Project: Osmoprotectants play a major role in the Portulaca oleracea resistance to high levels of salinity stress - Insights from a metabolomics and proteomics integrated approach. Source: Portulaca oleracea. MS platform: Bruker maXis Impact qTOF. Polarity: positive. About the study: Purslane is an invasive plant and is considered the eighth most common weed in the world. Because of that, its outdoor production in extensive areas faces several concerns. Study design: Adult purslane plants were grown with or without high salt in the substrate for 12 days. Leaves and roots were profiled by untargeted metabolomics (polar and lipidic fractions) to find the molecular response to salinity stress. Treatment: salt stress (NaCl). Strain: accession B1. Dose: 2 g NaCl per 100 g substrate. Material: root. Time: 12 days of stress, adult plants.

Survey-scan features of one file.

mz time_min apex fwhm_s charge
758.552 8.27 7.9e2 6 -
734.663 8.28 7.7e2 14 -
575.494 8.28 1.1e3 13 -
598.432 8.28 1.1e3 6 -
874.969 8.29 1.0e3 14 -
855.621 8.30 1.0e3 42 -
839.100 8.30 7.1e2 5 -
377.328 8.31 9.9e2 4 -
360.325 8.31 8.4e2 4 -
712.682 8.31 8.4e2 6 -
739.872 8.31 7.4e2 3 -
816.926 8.32 1.0e3 85 -
1042.747 8.32 8.0e2 4 -
810.080 8.32 7.6e2 4 -
372.886 8.33 7.6e2 9 -
778.564 8.33 7.1e2 5 -
368.424 8.33 7.8e2 5 -
388.254 8.34 1.3e3 52 -
438.380 8.34 8.0e2 6 -
925.663 8.35 9.4e2 22 -
308.193 8.35 9.2e2 3 -
567.417 8.36 1.3e3 15 -
955.183 8.36 8.8e2 7 -
359.317 8.36 8.4e2 8 -
523.864 8.36 7.7e2 2 -
832.238 8.36 7.3e2 5 -
896.640 8.37 1.1e3 24 -
870.693 8.37 1.0e3 20 -
297.241 8.37 1.0e3 3 -
662.148 8.37 8.1e2 6 -
397.270 8.37 7.1e2 4 -
433.331 8.37 7.1e2 7 -
482.405 8.38 1.0e3 103 -
816.592 8.38 8.2e2 4 -
954.682 8.38 7.1e2 6 -
867.620 8.39 9.0e2 10 -
324.152 8.40 9.6e2 36 -
353.267 8.40 8.9e2 12 -
778.231 8.41 1.3e3 17 -
817.259 8.42 9.8e2 3 -
